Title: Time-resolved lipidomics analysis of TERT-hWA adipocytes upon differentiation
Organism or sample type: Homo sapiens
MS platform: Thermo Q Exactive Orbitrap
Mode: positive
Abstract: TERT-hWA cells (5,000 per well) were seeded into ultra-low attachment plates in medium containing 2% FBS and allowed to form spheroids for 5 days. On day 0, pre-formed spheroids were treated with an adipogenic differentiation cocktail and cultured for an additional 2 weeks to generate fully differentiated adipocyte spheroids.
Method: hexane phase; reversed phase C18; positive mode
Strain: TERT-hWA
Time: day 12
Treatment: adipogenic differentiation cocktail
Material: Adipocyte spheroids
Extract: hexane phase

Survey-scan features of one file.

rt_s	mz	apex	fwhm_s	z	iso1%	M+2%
1619	334.4792	6.4e4	109	-	-	-
1619	286.2018	5.9e4	331	-	-	-
1619	529.4625	5.6e4	154	-	-	-
1619	810.7540	5.4e4	40	-	-	-
1619	284.2224	5.1e4	141	-	-	-
1619	335.2563	4.7e4	21	-	-	-
1622	475.4156	2.3e5	558	1	37	-
1622	483.4095	1.4e5	716	-	-	-
1622	253.1801	1.3e5	721	-	-	-
1622	332.2066	1.0e5	705	-	-	-
1622	626.2376	8.7e4	604	-	-	-
1622	329.1578	7.9e4	590	-	-	-
1622	377.2691	6.3e4	282	-	-	-
1622	297.2793	5.7e4	335	-	-	-
1622	458.8445	5.2e4	42	-	-	-
1622	539.5430	4.9e4	32	-	-	-
1624	647.4602	4.0e5	569	1	47	-
1624	379.2531	7.1e4	316	-	-	-
1624	319.2846	5.8e4	489	-	-	-
1624	792.7098	4.8e4	79	-	-	-
1624	257.2115	4.5e4	48	-	-	-
1627	686.2026	2.0e5	721	-	-	-
1627	330.9003	1.8e5	447	-	-	-
1627	593.5991	1.7e5	713	-	-	-
1627	531.4784	1.2e5	385	-	-	-
1627	448.3512	1.0e5	652	-	-	-
1627	446.3055	6.3e4	37	-	-	-
1627	902.8181	5.5e4	37	-	-	-
1627	399.3476	5.3e4	82	-	-	-
1627	323.1472	5.1e4	58	-	-	-
1627	531.4087	4.4e4	19	-	-	-
1627	832.2420	4.3e4	61	-	-	-
1630	315.2534	1.5e5	655	-	-	-
1630	263.6848	1.3e5	167	-	-	-
1630	754.3388	9.0e4	489	-	-	-
1630	293.2098	8.1e4	604	-	-	-
1630	321.2408	7.5e4	549	-	-	-
1630	336.2022	6.1e4	316	-	-	-
1630	390.8565	5.6e4	42	-	-	-
1630	277.2162	4.8e4	45	-	-	-
1632	550.5114	3.9e5	620	1	20	-
1632	420.3199	2.1e5	647	-	-	-
1632	319.2248	1.6e5	663	-	-	-
1632	380.2801	1.5e5	606	-	-	-
1632	256.2638	1.5e5	708	-	-	-
1632	295.2270	1.2e5	777	-	-	-
1632	470.2465	8.2e4	606	-	-	-
1632	504.3486	8.0e4	303	-	-	-
1632	544.4583	6.4e4	90	-	-	-
1632	751.5632	6.3e4	282	-	-	-
1632	538.1453	4.9e4	11	-	-	-
1632	374.3270	4.4e4	66	-	-	-
1632	339.2893	4.3e4	32	-	-	-
1635	288.9557	3.6e5	481	-	-	-
1635	356.2796	1.4e5	652	-	-	-
1635	288.1808	7.4e4	527	-	-	-
1635	389.3465	6.9e4	628	-	-	-
1635	334.7300	6.6e4	50	-	-	-
1635	264.8530	6.2e4	197	-	-	-
1635	766.5824	6.0e4	45	-	-	-
1635	773.2757	5.8e4	141	-	-	-
1635	295.2633	5.4e4	165	-	-	-
1635	328.2487	5.2e4	34	-	-	-
1637	251.0472	3.4e5	660	-	-	-
1637	698.2561	2.2e5	790	-	-	-
1637	251.0005	1.8e5	657	-	-	-
1637	269.2479	1.6e5	721	-	-	-
1637	272.1860	1.6e5	716	-	-	-
1637	279.2321	1.5e5	895	-	-	-
1637	445.9713	1.2e5	189	-	-	-
1637	252.9976	1.2e5	647	-	-	-
1637	338.2692	1.2e5	601	-	-	-
1637	425.3655	1.2e5	724	-	-	-
1637	665.4617	1.0e5	647	-	-	-
1637	500.2441	8.6e4	435	-	-	-
1637	406.7861	7.1e4	210	-	-	-
1637	362.2272	7.1e4	212	-	-	-
1637	260.1497	5.8e4	273	-	-	-
1637	649.4665	5.3e4	93	-	-	-
1637	356.3891	4.9e4	26	-	-	-
1637	483.8659	4.7e4	32	-	-	-
1640	277.1287	4.3e5	737	-	-	-
1640	393.2892	2.2e5	376	-	-	-
1640	275.2585	2.0e5	726	-	-	-
1640	538.1649	1.3e5	406	-	-	-
1640	281.1653	1.1e5	713	-	-	-
1640	336.5683	9.8e4	191	-	-	-
1640	318.1913	9.8e4	777	-	-	-
1640	462.1474	8.4e4	175	-	-	-
1640	419.3524	7.2e4	279	-	-	-
1640	311.2949	5.6e4	151	-	-	-
1640	289.1780	5.5e4	58	-	-	-
1640	391.3114	4.3e4	21	-	-	-
1643	372.3198	1.7e5	697	-	-	-
1643	750.5596	1.1e5	716	-	-	-
1643	256.8211	6.4e4	114	-	-	-
1643	444.4056	5.0e4	24	-	-	-
1643	444.8782	4.6e4	27	-	-	-
1645	255.1595	2.1e5	729	-	-	-
1645	260.1861	1.5e5	606	-	-	-
1645	281.2478	1.2e5	737	-	-	-
1645	335.2215	1.2e5	703	-	-	-
1645	277.1419	8.4e4	622	-	-	-
1645	385.7759	7.8e4	606	-	-	-
1645	378.8307	6.5e4	133	-	-	-
1645	352.2341	6.0e4	210	-	-	-
1645	755.3422	5.7e4	85	-	-	-
1645	548.8771	5.5e4	56	-	-	-
1645	463.1316	5.0e4	98	-	-	-
1648	488.3957	7.5e4	395	-	-	-
1648	405.8495	6.9e4	157	-	-	-
1648	567.5745	6.3e4	85	-	-	-
1648	308.2074	6.2e4	109	-	-	-
1648	434.3358	5.4e4	64	-	-	-
1648	312.2388	4.5e4	21	-	-	-
1651	347.8906	1.2e5	215	-	-	-
1651	613.1837	8.5e4	644	-	-	-
1651	281.8430	7.8e4	207	-	-	-
1651	325.2926	6.0e4	162	-	-	-
1651	504.8505	5.6e4	16	-	-	-
1651	539.5428	4.6e4	29	-	-	-
1651	553.1986	4.5e4	27	-	-	-
1651	852.8012	4.5e4	32	-	-	-
1653	363.1722	1.4e5	708	-	-	-
1653	283.8402	8.7e4	183	-	-	-
1653	422.2904	5.8e4	252	-	-	-
1653	297.1690	5.5e4	391	-	-	-
1656	312.3265	1.0e5	783	-	-	-
1656	638.6572	7.6e4	588	-	-	-
1656	363.3111	5.3e4	133	-	-	-
1656	341.2676	4.4e4	32	-	-	-
1659	297.2427	3.4e5	726	-	-	-
1659	330.0089	2.2e5	665	-	-	-
1659	320.8717	1.3e5	220	-	-	-
1659	317.3055	6.2e4	492	-	-	-
1659	293.8689	5.0e4	45	-	-	-
1661	331.2028	2.7e5	657	-	-	-
1661	328.0818	2.0e5	652	-	-	-
1661	493.4092	1.7e5	612	-	-	-
1661	256.8509	1.5e5	375	-	-	-
1661	378.2130	5.9e4	212	-	-	-
1661	391.2584	5.4e4	194	-	-	-
1661	304.3003	5.0e4	66	-	-	-
1661	498.4011	5.0e4	29	-	-	-
1661	258.2070	4.8e4	42	-	-	-
1661	414.1838	4.7e4	11	-	-	-
1664	289.9319	1.7e5	263	-	-	-
1664	265.2167	1.4e5	660	-	-	-
1664	362.7596	7.4e4	199	-	-	-
1664	519.3608	6.0e4	202	-	-	-
1664	330.2642	5.5e4	441	-	-	-
1664	285.2063	5.2e4	50	-	-	-
1664	332.3317	4.7e4	58	-	-	-
1667	482.4059	4.3e5	1263	-	-	-
1667	424.3638	3.5e5	1226	-	-	-
1667	262.9130	2.3e5	362	-	-	-
1667	302.1965	1.8e5	866	-	-	-
1667	395.3565	1.3e5	1081	-	-	-
1667	365.9194	1.2e5	202	-	-	-
1667	516.4271	9.6e4	527	-	-	-
1667	357.1472	8.5e4	563	-	-	-
1667	646.4605	8.1e4	604	-	-	-
1667	371.1629	7.8e4	449	-	-	-
1667	262.1654	6.9e4	569	-	-	-
1667	268.1758	6.8e4	585	-	-	-
1667	520.4376	6.8e4	574	-	-	-
1667	284.2224	5.5e4	130	-	-	-
1667	266.8501	5.4e4	111	-	-	-
1667	481.2852	5.2e4	27	-	-	-
1667	341.7988	4.7e4	32	-	-	-
1667	279.1437	4.2e4	45	-	-	-
1667	455.3142	3.9e4	16	-	-	-
1669	764.5754	3.0e5	655	-	-	-
1669	492.4421	2.3e5	287	1	35	-
1669	305.2530	1.4e5	538	-	-	-
1669	257.1907	1.2e5	665	-	-	-
1669	265.1802	1.0e5	721	-	-	-
1669	594.6027	7.6e4	556	-	-	-
1669	274.1887	6.4e4	404	-	-	-
1669	415.3169	5.7e4	189	-	-	-
1669	701.2562	4.8e4	27	-	-	-
1669	267.2688	4.7e4	58	-	-	-
1669	702.5371	4.6e4	26	-	-	-
1672	284.2951	3.1e5	869	-	-	-
1672	289.2740	1.9e5	716	-	-	-
1672	294.1551	1.5e5	798	-	-	-
1672	279.1798	1.2e5	793	-	-	-
1672	548.3761	8.5e4	300	-	-	-
1672	291.8718	7.4e4	489	-	-	-
1672	330.1702	6.2e4	375	-	-	-
1672	276.2175	5.8e4	306	-	-	-
1672	384.3474	5.8e4	178	-	-	-
1672	380.8275	5.7e4	152	-	-	-
1672	281.2110	5.6e4	133	-	-	-
1672	305.1724	5.1e4	35	-	-	-
1672	339.2895	4.9e4	45	-	-	-
1675	322.8687	8.8e4	244	-	-	-
1675	366.2530	7.6e4	276	-	-	-
1675	258.1705	6.4e4	88	-	-	-
1675	300.2171	6.0e4	199	-	-	-
1675	446.3056	5.7e4	40	-	-	-
1675	277.2162	4.7e4	37	-	-	-
1675	307.1903	4.4e4	24	-	-	-
1677	478.3902	2.7e5	614	-	-	-
1677	332.9995	7.6e4	569	-	-	-
1677	336.9026	5.8e4	42	-	-	-
1677	341.3056	5.6e4	143	-	-	-
1677	271.1902	5.3e4	172	-	-	-
1677	585.3765	5.3e4	19	-	-	-
1677	400.8850	5.2e4	58	-	-	-
1677	309.1679	5.0e4	101	-	-	-
1680	303.2898	6.9e4	495	-	-	-
1680	416.3744	5.9e4	80	-	-	-
1680	415.8781	5.4e4	167	-	-	-
1680	402.3583	4.8e4	64	-	-	-
1683	261.2429	9.8e4	633	-	-	-
1683	388.8595	8.8e4	327	-	-	-
1683	377.3269	7.7e4	628	-	-	-
1683	257.1751	5.7e4	263	-	-	-
1683	334.7299	5.4e4	21	-	-	-
1683	485.3599	5.4e4	205	-	-	-
1683	271.0333	4.9e4	37	-	-	-
1683	335.2561	4.5e4	24	-	-	-
1683	504.8501	4.5e4	32	-	-	-
1685	399.2299	2.5e5	790	-	-	-
1685	445.6369	1.5e5	149	-	-	-
1685	260.1941	9.3e4	713	-	-	-
1685	257.0999	7.1e4	555	-	-	-
1685	316.2122	5.6e4	528	-	-	-
1688	468.3903	3.0e5	1231	-	-	-
1688	478.1790	7.6e4	601	-	-	-
1688	388.2549	7.2e4	606	-	-	-
1688	285.2984	6.8e4	558	-	-	-
1690	526.4322	3.6e5	1185	-	-	-
1690	267.1958	3.1e5	726	-	-	-
1690	386.9192	7.6e4	290	-	-	-
1690	464.2930	5.8e4	271	-	-	-
1693	320.2435	5.7e4	356	-	-	-
1693	548.8769	5.7e4	59	-	-	-
1693	312.2386	4.6e4	24	-	-	-
1693	766.5820	4.3e4	32	-	-	-
1696	600.4688	1.5e5	785	1	34	-
1698	456.8475	8.8e4	430	-	-	-
1698	480.1586	5.9e4	428	-	-	-
1698	414.1840	4.7e4	24	-	-	-
1701	363.2528	1.6e5	652	-	-	-
1701	264.9102	8.9e4	364	-	-	-
1701	327.1785	5.8e4	271	-	-	-
1704	687.2025	9.2e4	729	-	-	-
1704	290.1603	5.3e4	135	-	-	-
1704	341.9304	5.2e4	64	-	-	-
1704	304.3003	5.2e4	109	-	-	-
1704	341.0942	4.4e4	21	-	-	-
1704	309.1314	4.1e4	24	-	-	-
1706	322.2229	4.3e4	16	-	-	-
1706	324.2383	3.8e4	29	-	-	-
1709	278.1319	7.6e4	338	-	-	-
1709	363.2313	5.7e4	287	-	-	-
1709	368.2649	5.6e4	120	-	-	-
1712	306.3007	1.8e5	724	-	-	-
1712	252.1810	5.7e4	536	-	-	-
1712	364.2337	5.5e4	125	-	-	-
1712	356.3893	5.4e4	21	-	-	-
1712	493.8945	4.3e4	21	-	-	-
1714	305.1724	5.8e4	178	-	-	-
1714	483.8659	5.6e4	61	-	-	-
1714	303.9853	4.2e4	27	-	-	-
1717	332.8403	6.8e4	549	-	-	-
1717	353.2302	5.2e4	32	-	-	-
1717	761.2217	4.3e4	24	-	-	-
1717	392.7959	4.3e4	21	-	-	-
1717	419.8151	4.0e4	21	-	-	-
1720	441.7887	1.1e5	369	-	-	-
1720	320.2071	4.9e4	26	-	-	-
1720	563.8221	4.7e4	29	-	-	-
1720	295.1897	4.2e4	19	-	-	-
1720	271.0332	4.2e4	24	-	-	-
1722	585.3762	5.1e4	59	-	-	-
1722	444.8779	4.6e4	29	-	-	-
1722	736.5438	4.2e4	27	-	-	-
1725	272.2225	4.9e4	67	-	-	-
1728	281.1365	5.9e4	506	-	-	-
1730	328.0119	2.2e5	660	-	-	-
1730	285.9650	8.7e4	412	-	-	-
1730	538.1456	5.8e4	13	-	-	-
1730	504.8503	5.2e4	19	-	-	-
1730	307.1900	4.0e4	24	-	-	-
1733	667.9518	4.0e4	19	-	-	-
1736	414.3136	1.8e5	617	-	-	-
1736	297.1315	5.8e4	457	-	-	-
1736	323.1471	5.7e4	282	-	-	-
1736	402.3582	5.1e4	51	-	-	-
1736	341.0939	4.4e4	27	-	-	-
1736	287.1473	4.2e4	27	-	-	-
1738	450.3585	1.0e5	609	-	-	-
1738	562.5209	7.9e4	571	-	-	-
1738	283.1157	6.8e4	497	-	-	-
1738	553.1986	5.2e4	53	-	-	-
1741	270.2795	1.0e5	718	-	-	-
1741	338.2325	8.6e4	508	-	-	-
1741	274.2016	7.0e4	598	-	-	-
1741	585.4499	6.8e4	362	-	-	-
1741	332.8973	6.6e4	380	-	-	-
1741	311.2205	6.0e4	449	-	-	-
1741	315.1499	6.0e4	436	-	-	-
1741	288.2173	4.0e4	13	-	-	-
1744	390.8563	5.3e4	96	-	-	-
1744	361.8565	5.2e4	152	-	-	-
1744	701.2568	4.6e4	24	-	-	-
1744	277.2163	4.4e4	24	-	-	-
1746	262.0508	1.7e5	356	-	-	-
1749	269.1746	9.3e4	718	-	-	-
1749	359.8594	8.9e4	614	-	-	-
1749	311.2948	5.2e4	64	-	-	-
1749	416.3743	5.1e4	66	-	-	-
1749	369.2977	4.9e4	16	-	-	-
1749	353.2301	4.8e4	16	-	-	-
1749	432.2813	4.7e4	40	-	-	-
1749	293.8689	4.5e4	45	-	-	-
1749	309.1314	4.4e4	32	-	-	-
1749	267.2687	4.3e4	22	-	-	-
1755	411.1727	1.3e5	665	-	-	-
1755	759.2236	1.2e5	718	-	-	-
1755	366.2645	1.1e5	612	-	-	-
1755	434.7808	7.2e4	398	-	-	-
1755	557.4462	6.7e4	633	-	-	-
1755	308.2073	5.7e4	202	-	-	-
1755	328.2486	5.1e4	32	-	-	-
1755	332.3316	4.7e4	48	-	-	-
1757	363.9301	5.0e4	16	-	-	-
1757	252.0509	4.3e4	26	-	-	-
1763	567.5742	4.8e4	26	-	-	-
1768	370.1291	1.3e5	652	-	-	-
1768	325.1629	6.6e4	428	-	-	-
1768	386.2822	4.6e4	37	-	-	-
1768	601.4724	4.0e4	19	-	-	-
1768	279.1435	4.0e4	51	-	-	-
1770	368.2922	6.5e4	549	-	-	-
1770	773.2755	5.9e4	90	-	-	-
1773	356.3892	4.4e4	21	-	-	-
1773	353.2666	4.4e4	37	-	-	-
1776	462.1473	8.1e4	173	-	-	-
1776	555.4663	6.0e4	48	-	-	-
1776	470.3336	5.3e4	21	-	-	-
1778	468.8727	6.1e4	242	-	-	-
1784	266.8501	5.1e4	16	-	-	-
1786	368.2649	5.7e4	50	-	-	-
1786	320.2073	4.8e4	13	-	-	-
1789	399.2504	9.5e4	718	-	-	-
1789	400.8848	6.9e4	186	-	-	-
1789	257.2115	5.6e4	40	-	-	-
1789	285.1689	4.6e4	26	-	-	-
1792	369.2979	4.2e4	21	-	-	-
1792	399.3475	4.1e4	19	-	-	-
1794	390.8563	5.0e4	40	-	-	-
1797	271.1897	4.5e4	16	-	-	-
1802	644.4955	8.7e4	641	-	-	-
1802	334.8374	7.2e4	498	-	-	-
1802	291.1942	4.9e4	53	-	-	-
1802	391.2583	4.4e4	29	-	-	-
1805	299.1470	1.4e5	601	-	-	-
1805	701.2560	5.2e4	45	-	-	-
1805	485.3597	4.7e4	72	-	-	-
1805	279.1946	4.3e4	24	-	-	-
1808	428.1994	1.2e5	713	-	-	-
1808	458.8442	5.6e4	21	-	-	-
1808	680.8672	5.2e4	27	-	-	-
1808	317.1943	4.9e4	72	-	-	-
1810	264.2537	1.8e5	657	-	-	-
1810	271.1156	1.2e5	609	-	-	-
1810	326.2691	8.8e4	604	-	-	-
1810	284.2223	4.9e4	77	-	-	-
1813	361.8564	5.6e4	106	-	-	-
1813	317.1361	5.3e4	61	-	-	-
1813	311.2947	5.1e4	43	-	-	-
1813	325.2925	4.8e4	24	-	-	-
1813	374.3270	4.6e4	29	-	-	-
1818	272.1496	1.3e5	457	-	-	-
1818	432.2814	5.4e4	50	-	-	-
1818	384.3473	5.2e4	61	-	-	-
1818	604.7907	5.1e4	72	-	-	-
1821	555.4663	5.2e4	32	-	-	-
1823	512.4166	2.6e5	1202	-	-	-
1823	402.8250	8.7e4	633	-	-	-
1823	429.8441	6.4e4	463	-	-	-
1823	268.1993	6.2e4	457	-	-	-
1823	378.2129	6.2e4	181	-	-	-
1823	402.3583	6.1e4	67	-	-	-
1823	553.1985	5.5e4	37	-	-	-
1823	478.9277	5.1e4	27	-	-	-
1826	337.2355	8.5e4	612	-	-	-
1826	568.3254	5.3e4	16	-	-	-
1826	415.8780	4.9e4	93	-	-	-
1826	266.1966	4.7e4	40	-	-	-
1826	364.2337	4.6e4	34	-	-	-
1829	292.2850	1.2e5	724	-	-	-
1831	309.1314	5.4e4	24	-	-	-
1831	341.3056	4.9e4	16	-	-	-
1834	554.1769	9.8e4	716	-	-	-
1834	311.1471	9.5e4	609	-	-	-
